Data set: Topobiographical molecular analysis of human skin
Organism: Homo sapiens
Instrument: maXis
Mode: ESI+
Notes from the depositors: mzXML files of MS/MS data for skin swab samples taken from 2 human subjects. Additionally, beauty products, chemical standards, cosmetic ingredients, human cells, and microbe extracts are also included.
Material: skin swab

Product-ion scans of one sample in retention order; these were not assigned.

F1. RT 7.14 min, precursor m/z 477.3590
102.066|0.07; 125.094|0.06; 133.084|0.08; 141.159|0.06;
184.025|0.06; 241.252|0.07; 254.146|0.06; 296.195|0.06;
298.169|0.06; 348.719|0.06; 371.784|0.06; 407.853|0.06;
460.329|0.07; 460.841|0.10; 468.843|1.00; 469.346|0.34;
469.845|0.19; 471.319|0.32; 471.825|0.17; 472.320|0.09;
472.839|0.06; 477.360|0.61

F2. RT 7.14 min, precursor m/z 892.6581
133.091|0.03; 191.105|0.03; 265.160|0.03; 283.184|0.02;
308.963|0.03; 355.235|0.03; 467.209|0.03; 503.305|0.03;
875.640|0.06; 876.620|0.09; 877.619|0.02; 892.656|1.00

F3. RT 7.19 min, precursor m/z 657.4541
107.966|0.08; 138.088|0.15; 140.081|0.08; 244.121|0.09;
255.168|0.08; 283.148|0.09; 296.195|0.08; 353.260|0.09;
396.858|0.08; 425.260|0.09; 468.280|0.11; 488.127|0.09;
492.776|0.08; 501.883|0.10; 591.436|0.08; 604.245|0.09;
654.975|0.08; 655.450|0.09; 655.931|0.10; 657.449|1.00

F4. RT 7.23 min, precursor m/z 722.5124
133.082|0.13; 160.129|0.28; 210.153|0.15; 231.194|0.13;
243.180|0.20; 261.132|0.13; 310.187|0.15; 337.106|0.12;
339.175|0.13; 381.112|0.13; 389.757|0.13; 397.306|0.14;
413.252|0.13; 701.044|0.15; 701.660|0.13; 705.488|0.14;
718.565|0.26; 719.560|0.13; 722.513|1.00

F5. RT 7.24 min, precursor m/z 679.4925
128.076|0.04; 231.160|0.04; 279.181|0.04; 282.820|0.04;
311.288|0.05; 317.223|0.05; 327.183|0.04; 337.102|0.14;
339.109|0.06; 355.149|0.04; 365.137|0.26; 366.138|0.12;
399.187|0.04; 434.063|0.05; 449.790|0.04; 574.620|0.04;
605.003|0.04; 660.666|0.04; 662.471|0.04; 676.588|0.06;
677.484|1.00; 679.487|0.22

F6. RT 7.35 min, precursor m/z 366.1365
133.088|0.19; 151.095|0.11; 170.992|0.12; 178.995|0.10;
233.068|0.13; 234.156|0.11; 243.101|0.08; 244.105|0.10;
287.271|0.12; 344.938|0.10; 347.312|0.16; 366.138|1.00

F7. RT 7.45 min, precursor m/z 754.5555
95.088|0.11; 115.109|0.12; 133.081|0.08; 137.109|0.09;
173.152|0.10; 185.130|0.10; 210.159|0.08; 233.173|0.12;
344.160|0.09; 365.134|0.16; 367.137|0.10; 684.061|0.08;
688.597|0.09; 743.594|0.08; 750.507|0.09; 751.384|0.08;
751.481|0.09; 751.570|0.78; 752.072|1.00; 752.458|0.09;
752.576|0.80; 754.549|0.79

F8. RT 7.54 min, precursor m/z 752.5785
102.067|0.11; 115.110|0.11; 173.154|0.42; 175.132|0.10;
231.195|0.13; 234.181|0.11; 269.718|0.12; 271.750|0.10;
302.819|0.10; 337.106|0.10; 365.139|0.19; 369.258|0.15;
409.211|0.10; 444.346|0.11; 485.350|0.11; 497.368|0.10;
609.432|0.10; 737.498|0.13; 743.041|0.14; 744.082|0.10;
749.517|0.12; 752.573|1.00

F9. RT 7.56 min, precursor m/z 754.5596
115.108|0.16; 129.960|0.08; 173.150|0.21; 189.147|0.08;
231.193|0.08; 298.733|0.08; 356.785|0.09; 359.264|0.08;
365.136|0.09; 381.212|0.09; 414.813|0.08; 415.315|0.08;
743.053|0.10; 743.549|0.17; 745.656|0.10; 746.036|0.08;
751.433|0.08; 751.570|0.60; 752.074|1.00; 752.452|0.10;
752.575|0.56; 754.548|0.93

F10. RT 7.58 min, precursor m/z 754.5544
115.112|0.12; 117.090|0.07; 173.152|0.23; 175.131|0.13;
231.194|0.13; 243.165|0.07; 245.181|0.08; 298.737|0.08;
299.245|0.08; 366.138|0.08; 396.249|0.08; 684.830|0.08;
687.689|0.08; 743.075|0.08; 746.530|0.09; 748.111|0.10;
750.571|0.10; 751.572|0.99; 752.074|1.00; 752.357|0.08;
752.575|0.81; 754.550|0.88

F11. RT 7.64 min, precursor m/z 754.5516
115.114|0.08; 157.122|0.05; 173.154|0.10; 175.134|0.12;
231.192|0.10; 233.174|0.09; 261.196|0.05; 332.020|0.05;
348.771|0.06; 365.135|0.05; 386.315|0.05; 387.265|0.06;
445.269|0.05; 503.359|0.06; 743.057|0.07; 745.527|0.05;
750.077|0.05; 751.570|0.78; 752.073|1.00; 752.522|0.07;
752.579|0.58; 754.552|0.60

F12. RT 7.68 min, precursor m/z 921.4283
175.986|0.27; 245.936|0.40; 247.931|0.33; 248.912|0.29;
250.915|0.38; 299.928|0.36; 319.933|0.43; 321.930|0.55;
342.919|0.25; 453.955|0.28; 472.950|0.25; 473.958|0.26;
543.958|0.24; 545.964|0.42; 565.961|0.47; 566.960|0.28;
657.961|0.24; 677.975|0.94; 678.967|0.27; 789.993|1.00;
791.007|0.38; 921.419|0.56

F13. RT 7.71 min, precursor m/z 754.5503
115.112|0.08; 116.113|0.04; 117.093|0.03; 173.153|0.15;
231.194|0.04; 291.212|0.04; 298.742|0.09; 312.222|0.03;
330.233|0.05; 337.106|0.04; 365.137|0.04; 485.356|0.03;
743.064|0.05; 743.561|0.03; 745.528|0.03; 751.574|0.84;
751.894|0.04; 752.076|1.00; 752.166|0.04; 752.466|0.04;
752.582|0.31; 754.552|0.54

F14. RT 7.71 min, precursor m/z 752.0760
101.100|0.04; 115.078|0.03; 115.111|0.09; 117.091|0.07;
173.152|0.10; 175.134|0.04; 181.159|0.03; 214.152|0.03;
231.198|0.06; 233.175|0.05; 255.160|0.03; 347.274|0.04;
349.258|0.04; 363.266|0.03; 363.857|0.03; 485.333|0.03;
649.892|0.03; 737.529|0.04; 743.057|0.06; 743.568|0.04;
744.074|0.04; 752.072|1.00

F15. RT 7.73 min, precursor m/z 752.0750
115.073|0.05; 115.109|0.10; 117.090|0.10; 173.153|0.21;
175.134|0.04; 231.193|0.05; 233.174|0.04; 241.200|0.03;
299.245|0.03; 327.219|0.04; 369.261|0.03; 371.254|0.04;
429.297|0.03; 443.840|0.03; 495.162|0.03; 503.350|0.05;
522.404|0.03; 596.470|0.03; 603.395|0.03; 743.560|0.07;
749.243|0.03; 752.075|1.00

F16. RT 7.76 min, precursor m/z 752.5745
115.110|0.09; 117.093|0.12; 118.091|0.09; 173.152|0.20;
174.155|0.06; 231.197|0.09; 233.169|0.07; 291.228|0.06;
311.211|0.09; 347.278|0.07; 365.145|0.06; 369.261|0.05;
387.267|0.06; 427.298|0.07; 429.281|0.07; 485.344|0.05;
737.501|0.05; 743.051|0.12; 743.566|0.08; 744.061|0.06;
750.959|0.05; 752.573|1.00

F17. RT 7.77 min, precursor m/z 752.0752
115.110|0.10; 116.113|0.05; 117.092|0.10; 159.133|0.04;
173.155|0.20; 175.135|0.07; 215.169|0.04; 231.195|0.08;
233.171|0.14; 349.258|0.04; 356.777|0.05; 365.135|0.04;
371.239|0.06; 380.309|0.04; 659.490|0.04; 679.449|0.04;
733.496|0.04; 743.061|0.13; 743.563|0.08; 744.065|0.05;
746.054|0.04; 752.076|1.00

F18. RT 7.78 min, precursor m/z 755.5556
115.112|0.07; 117.091|0.08; 173.155|0.21; 174.158|0.06;
185.128|0.04; 231.195|0.11; 232.195|0.04; 233.174|0.05;
278.726|0.04; 301.205|0.05; 337.100|0.06; 425.324|0.04;
561.405|0.05; 743.060|0.06; 743.567|0.06; 751.573|0.41;
752.075|0.61; 752.576|0.44; 753.075|0.26; 753.575|0.13;
754.052|1.00; 755.557|0.25

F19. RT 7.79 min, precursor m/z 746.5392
115.114|0.25; 117.090|0.23; 173.154|0.78; 231.194|0.31;
232.204|0.13; 233.174|0.44; 269.723|0.18; 289.239|0.13;
291.221|0.20; 298.739|0.20; 301.209|0.20; 328.254|0.17;
337.101|0.16; 385.798|0.25; 532.403|0.16; 734.541|0.12;
743.052|0.45; 743.559|1.00; 743.632|0.13; 744.062|0.68;
744.563|0.41; 746.542|0.19

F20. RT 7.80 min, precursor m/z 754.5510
115.112|0.05; 117.093|0.04; 173.153|0.12; 175.132|0.03;
231.194|0.04; 233.176|0.06; 269.722|0.03; 313.200|0.02;
365.130|0.02; 429.289|0.02; 487.328|0.03; 543.396|0.03;
546.357|0.02; 743.556|0.06; 744.554|0.04; 746.041|0.04;
750.642|0.03; 751.570|0.90; 752.075|1.00; 752.360|0.03;
752.577|0.34; 754.550|0.67

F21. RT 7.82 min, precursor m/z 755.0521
115.110|0.19; 117.091|0.14; 173.155|0.20; 174.158|0.06;
175.130|0.08; 231.195|0.12; 311.219|0.05; 365.148|0.06;
369.256|0.06; 387.266|0.09; 388.271|0.07; 429.273|0.07;
429.308|0.05; 743.067|0.16; 743.578|0.06; 751.454|0.07;
751.572|0.96; 752.075|0.98; 752.575|1.00; 752.687|0.07;
753.076|0.39; 755.052|0.65

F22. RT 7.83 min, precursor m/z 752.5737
115.111|0.18; 117.092|0.24; 173.153|0.38; 174.154|0.08;
231.192|0.16; 233.175|0.15; 243.170|0.05; 269.712|0.06;
278.729|0.05; 289.240|0.10; 298.738|0.05; 337.100|0.05;
338.106|0.07; 365.143|0.06; 487.316|0.07; 601.434|0.06;
728.545|0.05; 743.060|0.06; 743.571|0.05; 744.567|0.06;
749.523|0.06; 752.574|1.00

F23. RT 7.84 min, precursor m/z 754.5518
115.075|0.02; 115.112|0.05; 117.092|0.06; 173.154|0.11;
174.155|0.02; 175.132|0.02; 231.198|0.05; 233.175|0.04;
269.711|0.01; 289.241|0.04; 337.105|0.02; 365.131|0.03;
429.280|0.02; 743.055|0.05; 743.562|0.04; 744.065|0.03;
750.548|0.02; 751.486|0.02; 751.573|0.72; 752.074|1.00;
752.576|0.34; 754.551|0.62

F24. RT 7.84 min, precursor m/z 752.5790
115.112|0.19; 117.090|0.17; 133.113|0.04; 173.153|0.31;
173.188|0.04; 175.132|0.08; 231.195|0.09; 233.177|0.08;
347.270|0.06; 365.130|0.04; 429.275|0.05; 444.845|0.04;
445.321|0.05; 503.360|0.05; 561.390|0.05; 743.067|0.07;
743.562|0.09; 744.043|0.05; 744.073|0.08; 746.035|0.05;
750.556|0.04; 752.576|1.00

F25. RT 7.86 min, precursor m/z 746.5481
115.111|0.44; 117.091|0.15; 173.155|0.56; 175.132|0.23;
231.195|0.33; 232.197|0.19; 233.173|0.22; 269.719|0.15;
270.728|0.16; 272.196|0.14; 289.238|0.17; 305.230|0.11;
347.275|0.15; 356.783|0.14; 388.271|0.10; 458.016|0.10;
734.562|0.11; 743.060|0.69; 743.554|1.00; 744.060|0.58;
744.561|0.43; 746.541|0.13

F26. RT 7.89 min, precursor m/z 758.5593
115.075|0.08; 117.094|0.09; 173.153|0.30; 185.137|0.15;
191.036|0.07; 211.131|0.09; 214.152|0.28; 231.193|0.09;
243.181|0.14; 272.187|0.10; 272.697|0.08; 302.730|0.09;
365.139|0.10; 501.754|0.07; 754.045|0.12; 754.551|0.51;
755.053|0.43; 755.554|0.20; 756.058|0.13; 756.529|0.89;
757.027|1.00; 758.558|0.42

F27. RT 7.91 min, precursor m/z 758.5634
143.081|0.08; 173.153|0.08; 174.154|0.11; 175.133|0.08;
206.132|0.08; 215.166|0.09; 243.175|0.14; 273.197|0.12;
303.224|0.08; 446.830|0.08; 475.844|0.08; 559.376|0.09;
721.516|0.08; 739.528|0.08; 754.552|0.37; 755.054|0.42;
755.241|0.08; 755.548|0.25; 756.050|0.20; 756.524|1.00;
757.026|0.87; 758.568|0.39

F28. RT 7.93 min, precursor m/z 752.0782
97.103|0.01; 115.111|0.05; 117.090|0.04; 118.094|0.01;
173.153|0.09; 174.157|0.03; 175.134|0.02; 214.155|0.01;
231.197|0.02; 233.172|0.03; 289.239|0.01; 311.220|0.01;
327.766|0.01; 414.827|0.01; 427.308|0.01; 482.367|0.01;
743.061|0.03; 743.562|0.04; 744.061|0.03; 744.557|0.02;
746.041|0.01; 752.076|1.00

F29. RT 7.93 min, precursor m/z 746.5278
115.113|0.62; 117.090|0.45; 173.153|0.84; 174.157|0.19;
231.193|0.56; 232.197|0.31; 233.173|0.39; 269.719|0.18;
272.197|0.24; 289.235|0.27; 290.236|0.19; 298.740|0.21;
299.236|0.28; 327.760|0.32; 328.767|0.16; 357.282|0.16;
414.826|0.17; 743.058|0.64; 743.559|1.00; 744.062|0.78;
744.556|0.27; 746.535|0.28

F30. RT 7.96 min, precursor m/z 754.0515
115.112|0.06; 117.091|0.03; 173.153|0.12; 175.133|0.03;
231.194|0.05; 233.174|0.03; 243.173|0.01; 269.714|0.02;
289.234|0.02; 298.738|0.02; 327.760|0.02; 365.137|0.02;
369.260|0.02; 371.241|0.02; 743.058|0.02; 743.564|0.02;
744.060|0.02; 746.035|0.01; 751.572|1.00; 752.074|0.87;
752.269|0.02; 754.050|0.81
